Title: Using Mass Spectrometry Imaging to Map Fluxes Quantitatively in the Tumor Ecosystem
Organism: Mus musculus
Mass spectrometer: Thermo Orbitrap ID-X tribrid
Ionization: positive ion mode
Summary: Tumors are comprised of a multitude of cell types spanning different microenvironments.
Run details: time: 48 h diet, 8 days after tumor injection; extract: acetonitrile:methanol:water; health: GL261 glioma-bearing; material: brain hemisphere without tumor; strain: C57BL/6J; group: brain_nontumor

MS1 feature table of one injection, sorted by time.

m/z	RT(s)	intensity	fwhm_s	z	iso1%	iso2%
194.104	206	2.9e4	9	-	-	-
133.060	206	2.4e4	11	-	-	-
137.065	206	7.2e3	19	-	-	-
86.060	206	7.1e3	22	-	-	-
217.089	206	6.8e3	13	-	-	-
116.070	206	4.9e3	11	-	-	-
168.068	206	3.1e3	15	-	-	-
79.029	206	2.5e3	13	-	-	-
213.076	208	3.8e4	13	-	-	-
214.079	208	3.1e4	17	-	-	-
212.072	208	2.5e4	15	-	-	-
146.980	208	2.4e4	11	-	-	-
138.091	208	1.8e4	19	-	-	-
216.086	208	1.8e4	11	-	-	-
365.316	208	1.2e4	40	-	-	-
550.629	208	1.0e4	56	-	-	-
87.054	208	6.2e3	22	-	-	-
117.032	208	5.4e3	19	-	-	-
196.110	208	4.6e3	8	-	-	-
102.055	208	2.9e3	30	-	-	-
97.076	208	2.5e3	17	-	-	-
190.090	210	5.6e4	15	-	-	-
439.353	210	4.6e4	39	-	-	-
132.057	210	4.6e4	9	-	-	-
130.050	210	3.6e4	15	-	-	-
211.069	210	2.2e4	15	-	-	-
215.082	210	2.1e4	17	-	-	-
175.070	210	1.9e4	8	-	-	-
91.054	210	1.9e4	15	-	-	-
134.063	210	1.9e4	13	-	-	-
173.064	210	1.7e4	11	-	-	-
176.074	210	1.7e4	11	-	-	-
195.107	210	1.5e4	15	-	-	-
172.060	210	1.3e4	11	-	-	-
177.077	210	1.0e4	15	-	-	-
85.048	210	1.0e4	8	-	-	-
84.044	210	8.9e3	15	-	-	-
135.067	210	8.9e3	13	-	-	-
121.966	210	8.6e3	11	-	-	-
130.086	210	6.2e3	38	-	-	-
172.116	210	6.2e3	15	-	-	-
119.072	210	4.6e3	19	-	-	-
128.071	210	3.4e3	27	-	-	-
191.094	212	7.7e4	15	1	11	-
193.100	212	5.1e4	13	-	-	-
304.300	212	4.9e4	38	1	32	-
189.087	212	4.7e4	10	-	-	-
103.053	212	3.8e4	6	-	-	-
106.053	212	1.5e4	39	-	-	-
88.112	212	1.4e4	17	-	-	-
86.051	212	1.1e4	13	-	-	-
119.068	212	9.8e3	8	-	-	-
129.066	212	6.6e3	27	-	-	-
728.559	212	6.2e3	43	-	-	-
188.070	212	5.3e3	28	-	-	-
656.434	212	5.3e3	19	-	-	-
772.625	212	5.1e3	25	-	-	-
138.067	212	4.9e3	21	-	-	-
469.938	212	4.6e3	29	-	-	-
144.102	212	4.6e3	32	-	-	-
172.080	212	4.4e3	15	-	-	-
86.096	212	4.2e3	15	-	-	-
132.053	212	3.5e3	21	-	-	-
131.072	212	3.3e3	13	-	-	-
113.000	212	3.1e3	19	-	-	-
124.087	212	3.1e3	25	-	-	-
357.176	212	3.0e3	13	-	-	-
774.542	212	3.0e3	11	-	-	-
118.064	214	4.3e4	10	-	-	-
131.053	214	3.4e4	13	-	-	-
302.125	214	3.2e4	13	1	29	-
167.087	214	2.3e4	8	-	-	-
157.060	214	2.2e4	8	-	-	-
174.067	214	1.9e4	17	-	-	-
134.063	214	1.3e4	8	-	-	-
244.064	214	8.6e3	17	-	-	-
120.076	214	6.2e3	17	-	-	-
551.632	214	3.9e3	29	-	-	-
166.078	214	3.7e3	13	-	-	-
366.319	214	3.6e3	21	-	-	-
284.295	214	3.1e3	17	-	-	-
175.090	214	3.0e3	21	-	-	-
667.589	214	2.6e3	17	-	-	-
103.131	214	2.6e3	21	-	-	-
121.083	216	5.4e4	13	-	-	-
132.057	216	3.5e4	8	-	-	-
138.091	216	2.6e4	19	-	-	-
190.107	216	2.4e4	13	-	-	-
114.091	216	1.9e4	21	-	-	-
130.159	216	1.8e4	17	-	-	-
121.966	216	1.7e4	25	-	-	-
93.070	216	1.7e4	6	-	-	-
111.055	216	1.6e4	10	-	-	-
119.073	216	1.2e4	15	-	-	-
118.123	216	1.0e4	11	-	-	-
171.110	216	1.0e4	36	-	-	-
95.049	216	1.0e4	11	-	-	-
144.102	216	9.0e3	6	-	-	-
85.048	216	8.6e3	8	-	-	-
298.114	216	8.3e3	10	-	-	-
123.964	216	7.1e3	38	-	-	-
87.054	216	6.6e3	11	-	-	-
199.180	216	6.3e3	57	-	-	-
87.044	216	6.0e3	11	-	-	-
131.048	216	6.0e3	30	-	-	-
115.087	216	5.9e3	19	-	-	-
167.082	216	5.7e3	13	-	-	-
200.128	216	5.4e3	13	-	-	-
599.980	216	5.4e3	17	-	-	-
403.233	216	5.1e3	13	-	-	-
103.956	216	4.9e3	27	-	-	-
765.602	216	4.6e3	29	-	-	-
303.146	216	3.9e3	13	-	-	-
174.086	216	3.9e3	13	-	-	-
104.107	216	3.5e3	11	-	-	-
77.039	216	3.5e3	13	-	-	-
228.196	216	3.2e3	19	-	-	-
141.066	216	3.1e3	17	-	-	-
112.076	216	3.0e3	11	-	-	-
128.107	216	2.6e3	8	-	-	-
131.049	218	3.3e4	13	-	-	-
102.046	218	3.2e4	11	1	9	-
149.060	218	2.6e4	15	-	-	-
276.180	218	2.4e4	19	-	-	-
116.037	218	8.5e3	15	-	-	-
145.134	218	8.1e3	23	-	-	-
121.078	218	7.7e3	10	-	-	-
168.091	218	7.3e3	13	-	-	-
190.086	218	6.6e3	13	-	-	-
125.107	218	5.9e3	34	-	-	-
90.021	218	4.9e3	15	-	-	-
404.218	218	4.8e3	15	-	-	-
692.602	218	4.6e3	11	-	-	-
99.055	218	4.3e3	27	-	-	-
126.091	218	3.4e3	25	-	-	-
105.070	218	3.3e3	25	-	-	-
117.091	218	2.5e3	21	-	-	-
212.092	219	5.4e4	21	-	-	-
104.071	219	5.3e4	27	1	5	-
121.083	219	4.3e4	8	-	-	-
93.070	219	1.5e4	8	-	-	-
116.143	219	1.5e4	10	-	-	-
107.049	219	1.0e4	11	-	-	-
90.091	219	8.6e3	11	-	-	-
95.049	219	8.5e3	8	-	-	-
75.010	219	5.7e3	19	-	-	-
522.002	219	4.2e3	13	-	-	-
801.663	219	3.6e3	27	-	-	-
96.044	219	3.5e3	15	-	-	-
90.055	219	3.5e3	11	-	-	-
94.065	219	3.3e3	17	-	-	-
142.086	219	3.0e3	25	-	-	-
76.076	221	4.7e4	15	-	-	-
167.087	221	2.8e4	10	-	-	-
76.075	221	9.0e3	17	-	-	-
113.054	221	5.9e3	11	-	-	-
235.913	221	4.7e3	17	-	-	-
77.013	221	3.6e3	30	-	-	-
144.065	221	2.6e3	23	-	-	-
93.040	223	2.8e4	30	-	-	-
234.077	223	1.7e4	36	-	-	-
93.045	223	9.1e3	19	-	-	-
107.060	223	8.9e3	38	-	-	-
103.075	223	7.0e3	17	-	-	-
277.184	223	4.0e3	23	-	-	-
109.076	223	3.9e3	23	-	-	-
150.091	223	2.6e3	19	-	-	-
105.040	223	2.6e3	17	-	-	-
102.128	225	4.6e4	49	-	-	-
115.060	225	9.7e3	10	-	-	-
116.071	225	8.4e3	10	-	-	-
116.064	225	6.8e3	13	-	-	-
95.060	225	6.5e3	32	-	-	-
310.176	225	4.9e3	27	-	-	-
278.187	225	3.1e3	13	-	-	-
146.980	227	5.1e4	30	-	-	-
118.085	227	3.3e4	8	-	-	-
132.102	227	2.2e4	15	-	-	-
83.060	227	1.2e4	40	-	-	-
162.112	227	6.5e3	13	-	-	-
151.096	227	5.9e3	32	-	-	-
276.144	227	4.9e3	32	-	-	-
228.098	227	4.4e3	10	-	-	-
78.009	227	4.0e3	60	-	-	-
149.023	227	2.9e3	15	-	-	-
785.578	227	2.8e3	13	-	-	-
104.107	227	2.6e3	10	-	-	-
105.074	227	2.6e3	8	-	-	-
111.055	229	3.4e4	17	-	-	-
112.049	229	2.0e4	10	-	-	-
85.028	229	1.1e4	10	-	-	-
158.154	229	8.9e3	23	-	-	-
123.964	229	7.6e3	12	-	-	-
233.915	229	6.3e3	15	-	-	-
130.086	229	5.2e3	8	-	-	-
125.071	229	4.7e3	34	-	-	-
93.034	229	4.6e3	19	-	-	-
194.117	229	3.9e3	55	-	-	-
189.123	229	3.4e3	29	-	-	-
130.159	231	1.9e4	24	-	-	-
